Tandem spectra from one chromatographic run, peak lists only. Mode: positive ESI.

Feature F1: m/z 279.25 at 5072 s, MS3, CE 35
strong (>30%): 147.173 221.070 237.413 243.263 261.238
medium (5-30%): 120.757 159.046 169.069 183.189 205.184

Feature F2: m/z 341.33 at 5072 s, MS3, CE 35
strong (>30%): 233.206 251.362 323.339
medium (5-30%): 90.367 107.167 121.039 148.943 157.002 287.307 305.286

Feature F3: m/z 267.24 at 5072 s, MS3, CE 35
strong (>30%): 128.968 155.035 239.176 249.314
medium (5-30%): 142.888 171.104 198.902 210.950 225.147 231.272

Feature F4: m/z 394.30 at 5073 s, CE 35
strong (>30%): 291.333 341.331 345.299 352.667 372.187 376.238
medium (5-30%): 209.235 271.289 326.858 331.170

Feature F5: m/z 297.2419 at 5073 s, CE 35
strong (>30%): 279.217
medium (5-30%): 197.214 239.175 251.196
weak (<5%): 166.941 169.062 221.085 236.913 243.195 255.030

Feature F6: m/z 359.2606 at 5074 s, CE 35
strong (>30%): 341.241
medium (5-30%): 251.177
weak (<5%): 315.244

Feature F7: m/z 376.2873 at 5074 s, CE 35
strong (>30%): 341.318
medium (5-30%): 249.196 285.762 334.924 359.314

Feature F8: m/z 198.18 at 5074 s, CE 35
strong (>30%): 69.001 82.941 94.940 97.019 100.003 107.011 120.956 124.838 128.159 156.840

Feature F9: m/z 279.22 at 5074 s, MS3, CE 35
strong (>30%): 221.029 261.253
medium (5-30%): 109.121 121.045 147.065 161.111 169.019 182.957 203.027 233.207

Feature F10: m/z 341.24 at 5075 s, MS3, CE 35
strong (>30%): 165.118 251.271 323.314
medium (5-30%): 109.180 120.819 147.078 169.112 233.174 242.976 247.298

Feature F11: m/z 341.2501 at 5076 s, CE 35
strong (>30%): 323.279
weak (<5%): 149.101 157.045 217.013 223.163 231.190 299.318

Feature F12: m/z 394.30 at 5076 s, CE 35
strong (>30%): 341.325 376.153
medium (5-30%): 129.096 132.050 228.998 237.249 281.146 345.319 351.303 377.414

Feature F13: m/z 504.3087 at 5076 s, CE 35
strong (>30%): 363.440 486.256
medium (5-30%): 443.289
weak (<5%): 238.826 381.445 463.202

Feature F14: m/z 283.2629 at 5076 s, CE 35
strong (>30%): 176.869 225.185 235.154 239.247 247.309 265.080
medium (5-30%): 100.989 156.863 207.039 229.280

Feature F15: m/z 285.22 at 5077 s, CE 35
strong (>30%): 267.185
medium (5-30%): 170.919 207.204
weak (<5%): 111.143 124.885 128.897 142.942 185.070 239.032 248.940

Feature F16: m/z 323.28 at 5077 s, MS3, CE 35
strong (>30%): 197.021 211.120 247.348 305.283
medium (5-30%): 144.913 169.001 182.840 245.464 253.216 295.222

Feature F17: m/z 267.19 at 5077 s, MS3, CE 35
strong (>30%): 129.072 239.106 249.156
medium (5-30%): 142.991 154.831 156.960 170.825 185.066 193.223 221.347

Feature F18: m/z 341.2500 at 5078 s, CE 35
strong (>30%): 323.240
medium (5-30%): 247.166
weak (<5%): 120.983 135.090 149.107 231.176 295.129 299.373 305.353

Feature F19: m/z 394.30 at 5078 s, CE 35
strong (>30%): 271.222 341.272 362.946 376.300
medium (5-30%): 233.143 283.052 351.309 353.340 375.409 377.282

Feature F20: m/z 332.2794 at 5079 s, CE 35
strong (>30%): 169.099 212.017 217.150 268.141 278.969 315.369
medium (5-30%): 176.990 201.758 223.155 300.053

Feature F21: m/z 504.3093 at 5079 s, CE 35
strong (>30%): 486.228
medium (5-30%): 289.309 487.183
weak (<5%): 160.977 463.089

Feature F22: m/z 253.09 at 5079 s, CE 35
strong (>30%): 217.166 235.122
medium (5-30%): 133.036 151.143 167.054 168.907 197.037 199.147 207.153 225.018

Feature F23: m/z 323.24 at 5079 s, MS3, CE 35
strong (>30%): 169.113 183.109 247.310 305.229
medium (5-30%): 143.024 181.007 197.178 205.129 245.370 287.376

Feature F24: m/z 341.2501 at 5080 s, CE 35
strong (>30%): 323.313
medium (5-30%): 247.259
weak (<5%): 121.113 135.065 230.993

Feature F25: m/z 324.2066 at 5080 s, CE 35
strong (>30%): 268.220

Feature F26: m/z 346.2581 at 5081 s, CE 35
strong (>30%): 153.150 167.119 310.142 328.287 329.125
medium (5-30%): 233.121 251.284 274.907 311.072 314.277

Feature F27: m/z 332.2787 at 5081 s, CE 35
strong (>30%): 120.942 138.857 224.887 314.366 315.114
medium (5-30%): 154.920 253.113 265.152 286.103

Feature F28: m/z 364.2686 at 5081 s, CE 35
strong (>30%): 227.289 305.138 346.015 347.225
medium (5-30%): 135.112 156.897 185.101 203.097 237.161 315.233

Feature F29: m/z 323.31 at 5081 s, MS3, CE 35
strong (>30%): 247.265 305.370
medium (5-30%): 133.242 183.268 185.266 211.368 241.205 251.050 286.927 295.431

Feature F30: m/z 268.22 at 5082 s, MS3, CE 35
strong (>30%): 212.034
medium (5-30%): 252.119

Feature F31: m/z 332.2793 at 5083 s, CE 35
strong (>30%): 279.319 314.896
medium (5-30%): 180.858 238.219 239.005 241.176 283.267 296.170 300.931 323.325

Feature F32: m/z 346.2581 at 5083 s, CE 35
strong (>30%): 293.320 310.297 328.135 329.155
medium (5-30%): 177.121 195.203 196.783 269.269 278.990 315.077

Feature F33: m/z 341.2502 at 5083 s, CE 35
strong (>30%): 325.230
medium (5-30%): 307.250
weak (<5%): 233.263 249.219 271.060

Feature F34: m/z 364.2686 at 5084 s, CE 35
strong (>30%): 203.232 225.138 305.184 315.245 328.946 346.041 347.217 354.966
medium (5-30%): 187.011 230.795

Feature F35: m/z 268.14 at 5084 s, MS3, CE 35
strong (>30%): 212.055
medium (5-30%): 252.105

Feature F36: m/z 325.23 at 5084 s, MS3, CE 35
strong (>30%): 307.293
medium (5-30%): 135.335 155.061 171.050 193.205 195.282 216.768 237.504 247.260 279.140

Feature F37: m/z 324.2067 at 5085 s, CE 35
strong (>30%): 268.110
weak (<5%): 212.205 306.387

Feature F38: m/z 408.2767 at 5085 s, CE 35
strong (>30%): 323.344 373.185 390.218 391.172
medium (5-30%): 146.939 174.982 241.010 257.171 305.353 318.742

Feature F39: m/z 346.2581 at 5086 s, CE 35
strong (>30%): 279.314 293.149 310.156 328.203 329.406
medium (5-30%): 173.020 209.212 249.232 251.289 314.956

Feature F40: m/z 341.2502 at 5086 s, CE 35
strong (>30%): 325.298
medium (5-30%): 273.230 307.353
weak (<5%): 108.904 137.041 164.877 176.889 251.152 294.091 301.317

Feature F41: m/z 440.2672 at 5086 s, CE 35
strong (>30%): 422.174
medium (5-30%): 147.002 219.259 260.863 266.910 335.198 339.165 354.264 387.205 403.290

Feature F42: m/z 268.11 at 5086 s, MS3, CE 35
strong (>30%): 212.127
weak (<5%): 252.211

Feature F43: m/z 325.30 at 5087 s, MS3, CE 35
strong (>30%): 307.188
medium (5-30%): 121.062 151.128 167.143 169.191 184.445 185.145 192.260 241.173 247.220

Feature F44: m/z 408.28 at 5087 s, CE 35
strong (>30%): 146.896 341.225 359.203 389.426 391.233
medium (5-30%): 287.042 301.321 342.101 360.233 367.059

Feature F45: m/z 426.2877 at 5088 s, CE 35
strong (>30%): 408.178
medium (5-30%): 135.042 179.048 196.868 201.084 265.181 314.075 354.168 367.802 409.270

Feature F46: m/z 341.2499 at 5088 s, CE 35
strong (>30%): 325.230
medium (5-30%): 307.313
weak (<5%): 163.033 205.151 243.215 247.267 248.982 301.272 334.087

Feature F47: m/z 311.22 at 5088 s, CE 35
strong (>30%): 275.322 293.130
medium (5-30%): 185.081 236.889 239.177 249.240 252.793 265.099 267.152 269.232

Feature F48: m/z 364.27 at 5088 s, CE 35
strong (>30%): 305.155 346.259 347.223
medium (5-30%): 203.045 211.213 252.964 319.983 328.691 329.316 354.743

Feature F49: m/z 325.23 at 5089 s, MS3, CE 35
strong (>30%): 247.348 307.265
medium (5-30%): 116.927 141.042 171.242 183.229 187.541 211.070 251.201 297.472

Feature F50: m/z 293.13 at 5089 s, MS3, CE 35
strong (>30%): 275.115
medium (5-30%): 129.233 138.946 209.094 221.247 235.205 236.286 250.952 257.147 265.635

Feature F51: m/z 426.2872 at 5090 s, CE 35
strong (>30%): 408.098
medium (5-30%): 367.953 391.116 405.209

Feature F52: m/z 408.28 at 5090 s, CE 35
strong (>30%): 341.308 354.659 389.916 390.874
medium (5-30%): 205.252 239.183 279.181 323.307 358.806 373.117

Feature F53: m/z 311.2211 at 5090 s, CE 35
strong (>30%): 293.134
medium (5-30%): 253.013 275.208
weak (<5%): 195.082 211.018 251.200 255.164 267.268 268.947 283.216

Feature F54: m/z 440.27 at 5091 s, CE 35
strong (>30%): 422.284
medium (5-30%): 178.988 253.188 295.058 346.253 353.195 368.169 399.188 405.039 418.886

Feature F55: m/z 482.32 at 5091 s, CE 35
strong (>30%): 184.037 464.406
medium (5-30%): 465.222
weak (<5%): 164.945 226.995 351.971 393.298 432.960 440.770 448.222

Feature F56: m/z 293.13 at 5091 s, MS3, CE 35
strong (>30%): 209.327 275.305
medium (5-30%): 121.076 125.101 193.224 217.228 222.781 233.365 251.189 265.301

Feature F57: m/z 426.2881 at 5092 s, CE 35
strong (>30%): 342.095 367.099 407.806 408.423
medium (5-30%): 129.147 239.176 324.016 376.753 394.377 411.079

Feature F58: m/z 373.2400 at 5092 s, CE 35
strong (>30%): 281.259 354.735 355.438
medium (5-30%): 173.012 197.042 265.093 337.183 339.314 342.278 363.724

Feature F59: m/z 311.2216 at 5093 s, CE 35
strong (>30%): 293.178
medium (5-30%): 253.145 275.094
weak (<5%): 141.096 182.117 195.144 210.997 223.039 255.115 269.812

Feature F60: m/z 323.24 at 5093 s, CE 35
strong (>30%): 135.053 179.088 192.957 268.213 281.222 305.261
medium (5-30%): 139.089 223.190 227.268 251.216

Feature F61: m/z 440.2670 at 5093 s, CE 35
strong (>30%): 353.346 422.275
medium (5-30%): 276.883 295.337 327.146 386.712 391.057 398.965 405.084 423.350

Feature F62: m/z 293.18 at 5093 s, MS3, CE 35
strong (>30%): 275.250
medium (5-30%): 110.956 123.021 171.131 191.285 209.143 211.033 219.302 235.272 251.159

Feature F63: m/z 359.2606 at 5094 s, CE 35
strong (>30%): 341.257
medium (5-30%): 247.262 251.289 265.326 350.696
weak (<5%): 149.169 294.977

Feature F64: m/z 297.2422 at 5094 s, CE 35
strong (>30%): 279.224
medium (5-30%): 197.183 237.172 239.263
weak (<5%): 150.922 183.122 224.975 227.123 251.264 288.263

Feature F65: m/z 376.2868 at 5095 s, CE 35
strong (>30%): 341.248 358.177 359.024
medium (5-30%): 255.074 272.268 302.272 305.176 331.873 339.980 345.134

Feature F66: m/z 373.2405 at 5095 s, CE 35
strong (>30%): 355.241
medium (5-30%): 154.917 161.030 173.059 245.235 265.069 279.297 281.305 337.248 339.313

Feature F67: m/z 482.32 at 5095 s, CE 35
strong (>30%): 183.940 464.441
medium (5-30%): 446.939 465.336
weak (<5%): 196.939 417.172 430.771

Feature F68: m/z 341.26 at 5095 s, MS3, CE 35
strong (>30%): 313.225 323.437
medium (5-30%): 159.153 173.022 233.187 288.072

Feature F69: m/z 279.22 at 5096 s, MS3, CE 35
strong (>30%): 94.826 182.892 203.175 221.052 243.327 261.101
medium (5-30%): 111.033 145.249 147.117 179.361

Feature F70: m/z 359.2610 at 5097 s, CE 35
strong (>30%): 341.369
medium (5-30%): 237.221 251.220 265.175 294.973 310.188 315.888
weak (<5%): 315.173 323.125 331.131

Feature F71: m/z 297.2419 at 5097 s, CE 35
strong (>30%): 279.247
medium (5-30%): 211.133 239.147
weak (<5%): 169.154 193.240 197.165 221.018 225.199 253.096 256.875

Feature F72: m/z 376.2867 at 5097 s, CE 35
strong (>30%): 341.313 358.296 359.071
medium (5-30%): 155.003 266.986 323.139 326.878 367.208
weak (<5%): 317.180 360.312

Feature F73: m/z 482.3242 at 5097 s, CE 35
strong (>30%): 184.056 464.505
medium (5-30%): 401.763
weak (<5%): 213.229 265.094 329.181 360.191 422.344 427.919 446.684

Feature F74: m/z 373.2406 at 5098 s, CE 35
strong (>30%): 281.248 355.193
medium (5-30%): 200.054 233.057 261.236 265.275 279.204 332.082 337.208 356.325

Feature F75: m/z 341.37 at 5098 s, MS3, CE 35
strong (>30%): 133.037 187.312 233.189 247.302 251.401 323.328
medium (5-30%): 121.022 235.295 253.017 271.348

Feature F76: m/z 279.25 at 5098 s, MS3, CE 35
strong (>30%): 197.200 221.282 261.294
medium (5-30%): 109.107 133.275 137.099 145.300 182.992 203.219 243.307

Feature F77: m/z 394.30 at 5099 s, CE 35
strong (>30%): 271.079 323.401 341.349
medium (5-30%): 237.273 255.260 294.101 318.333 357.823 376.260 377.178

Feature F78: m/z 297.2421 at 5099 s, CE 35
strong (>30%): 279.248
medium (5-30%): 239.214 251.292 261.096
weak (<5%): 139.159 175.092 196.963 211.049 233.270 243.129

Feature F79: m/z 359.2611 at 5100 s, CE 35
strong (>30%): 341.256
medium (5-30%): 324.056 337.254
weak (<5%): 147.027 237.232 265.120 297.894 305.172 322.954

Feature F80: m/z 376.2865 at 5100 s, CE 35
strong (>30%): 341.413 359.123
medium (5-30%): 206.958 239.045 267.304 275.942 323.263 327.341 331.174 358.314

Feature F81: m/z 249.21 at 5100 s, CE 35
strong (>30%): 114.872 172.953
medium (5-30%): 101.032 133.051 174.861 213.100 231.079
weak (<5%): 120.940 159.153 189.226

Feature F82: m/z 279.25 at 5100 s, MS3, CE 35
strong (>30%): 221.126 243.147 261.047
medium (5-30%): 143.404 145.205 152.833 155.105 182.918 237.109 261.787

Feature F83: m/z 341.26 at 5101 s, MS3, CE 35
strong (>30%): 211.774 214.871 227.185 251.050 323.237
medium (5-30%): 109.026 135.162 187.278 252.151

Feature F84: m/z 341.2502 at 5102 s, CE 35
strong (>30%): 323.304
weak (<5%): 106.964 121.012 143.016 157.084 173.150 187.054 231.137 245.219 295.346

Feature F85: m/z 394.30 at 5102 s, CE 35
strong (>30%): 341.209 345.019 376.298
medium (5-30%): 185.107 302.874 326.017 347.946 373.383 377.249 377.851

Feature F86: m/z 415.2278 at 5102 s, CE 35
strong (>30%): 397.055 401.762
medium (5-30%): 140.997 178.791 229.065 301.363 344.153 352.042 373.776 380.245

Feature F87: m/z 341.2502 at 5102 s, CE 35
strong (>30%): 324.331
medium (5-30%): 231.221 293.063 311.149
weak (<5%): 157.044 167.104 187.158 232.158 324.951 334.390

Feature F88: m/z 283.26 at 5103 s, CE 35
strong (>30%): 247.198 265.212
medium (5-30%): 107.053 124.862 135.103 162.986 164.967 211.098 224.849 237.244

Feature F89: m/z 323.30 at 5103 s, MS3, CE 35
strong (>30%): 169.027 183.060 245.366 247.286 305.366
medium (5-30%): 148.918 162.965 229.198 279.199 287.088

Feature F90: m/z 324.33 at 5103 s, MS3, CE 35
strong (>30%): 104.985 151.989 169.581 183.544 198.090 248.145 288.523 306.270
medium (5-30%): 133.063 282.110

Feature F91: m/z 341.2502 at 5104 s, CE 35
strong (>30%): 323.272
medium (5-30%): 135.116 231.214
weak (<5%): 160.985 245.123 247.125 305.240

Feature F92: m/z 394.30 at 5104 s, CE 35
strong (>30%): 161.055 207.147 250.770 331.099 341.263 350.429 353.391 377.327
medium (5-30%): 323.121 375.954

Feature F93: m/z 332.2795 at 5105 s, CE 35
strong (>30%): 95.005 176.835 189.203 225.083 226.887 237.191 239.016 253.316 261.188 315.083

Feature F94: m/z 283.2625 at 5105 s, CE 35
strong (>30%): 265.220
medium (5-30%): 135.079 149.102 151.114 152.922 211.207 225.073 237.166 247.251
weak (<5%): 199.104

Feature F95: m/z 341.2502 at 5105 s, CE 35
strong (>30%): 293.197 323.657
medium (5-30%): 231.136 232.283 248.271 275.192 299.078 307.262 311.240 325.219

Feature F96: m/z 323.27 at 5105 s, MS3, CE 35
strong (>30%): 168.971 183.100 210.946 247.198 281.276 305.135
medium (5-30%): 178.856 197.259 215.359 245.397

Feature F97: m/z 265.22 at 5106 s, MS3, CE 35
strong (>30%): 183.048 221.258 247.245
medium (5-30%): 83.054 147.222 177.275 179.221 189.447 191.152

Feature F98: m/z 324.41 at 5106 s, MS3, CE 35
strong (>30%): 121.889 182.961 184.138 267.451 306.325
medium (5-30%): 157.163 172.050 198.033 210.813 247.394

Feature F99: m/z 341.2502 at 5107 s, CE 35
strong (>30%): 323.366
medium (5-30%): 231.136 247.278
weak (<5%): 121.159 217.142 259.114 305.273

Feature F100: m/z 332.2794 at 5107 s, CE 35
strong (>30%): 149.094 151.994 183.193 225.185 272.162 279.011 314.773
medium (5-30%): 241.048 251.252 301.297

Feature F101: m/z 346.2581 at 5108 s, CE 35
strong (>30%): 241.227 275.095 293.258 309.981 311.194 315.222 328.251 329.194
medium (5-30%): 149.055 233.222

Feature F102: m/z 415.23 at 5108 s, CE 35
strong (>30%): 157.182 237.100 298.931 323.306 329.310 355.432 366.104 379.281 397.207 398.408

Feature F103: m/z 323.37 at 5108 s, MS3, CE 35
strong (>30%): 168.871 183.056 197.051 305.305
medium (5-30%): 123.074 205.231 211.169 276.987 287.548 295.284

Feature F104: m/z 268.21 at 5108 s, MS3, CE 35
strong (>30%): 212.166
weak (<5%): 252.288

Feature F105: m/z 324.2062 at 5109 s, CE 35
strong (>30%): 268.161

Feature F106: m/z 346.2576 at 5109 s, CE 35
strong (>30%): 155.904 196.956 207.202 262.706 279.187
medium (5-30%): 177.207 246.266 286.173 295.216 329.296

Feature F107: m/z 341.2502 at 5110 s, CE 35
strong (>30%): 325.343
medium (5-30%): 307.290
weak (<5%): 249.306 287.178 301.346

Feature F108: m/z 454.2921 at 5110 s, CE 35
strong (>30%): 436.273
weak (<5%): 393.255 400.936

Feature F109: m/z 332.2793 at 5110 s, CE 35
strong (>30%): 146.971 215.109 227.062 265.328 300.688 313.802
medium (5-30%): 160.914 219.206 283.286 288.189

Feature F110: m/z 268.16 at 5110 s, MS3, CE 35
strong (>30%): 212.038
medium (5-30%): 252.135
weak (<5%): 183.810

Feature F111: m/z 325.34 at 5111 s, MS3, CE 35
strong (>30%): 247.677 307.270
medium (5-30%): 134.786 139.554 146.935 157.069 169.222 195.254 247.067 305.585

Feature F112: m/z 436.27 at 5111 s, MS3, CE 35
strong (>30%): 282.457 393.094
medium (5-30%): 163.461 179.131 271.464 310.295 313.324
weak (<5%): 418.202

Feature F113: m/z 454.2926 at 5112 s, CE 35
strong (>30%): 313.324 436.177
medium (5-30%): 393.238
weak (<5%): 135.086 147.155 363.790 377.732 419.128

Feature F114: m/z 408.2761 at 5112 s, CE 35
strong (>30%): 323.365 341.395 389.900 390.679
medium (5-30%): 237.260 265.108 292.294 359.117 367.144 372.804

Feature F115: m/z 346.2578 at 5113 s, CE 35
strong (>30%): 275.330 279.315 328.094
medium (5-30%): 151.068 169.058 235.292 293.206 310.259 329.125 329.817

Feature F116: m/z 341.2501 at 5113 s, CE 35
strong (>30%): 325.300
weak (<5%): 207.233 247.241 307.185

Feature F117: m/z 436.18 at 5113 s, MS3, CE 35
strong (>30%): 393.328
medium (5-30%): 155.130 180.995 281.646 282.648 313.642 335.501

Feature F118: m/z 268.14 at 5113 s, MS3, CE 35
strong (>30%): 212.109
medium (5-30%): 252.175

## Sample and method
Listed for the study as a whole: food metagenome, blank sample
Instrument: LTQ-FT (Thermo Fisher Scientific)
Run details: food: Liquid milk; organism: food metagenome
Data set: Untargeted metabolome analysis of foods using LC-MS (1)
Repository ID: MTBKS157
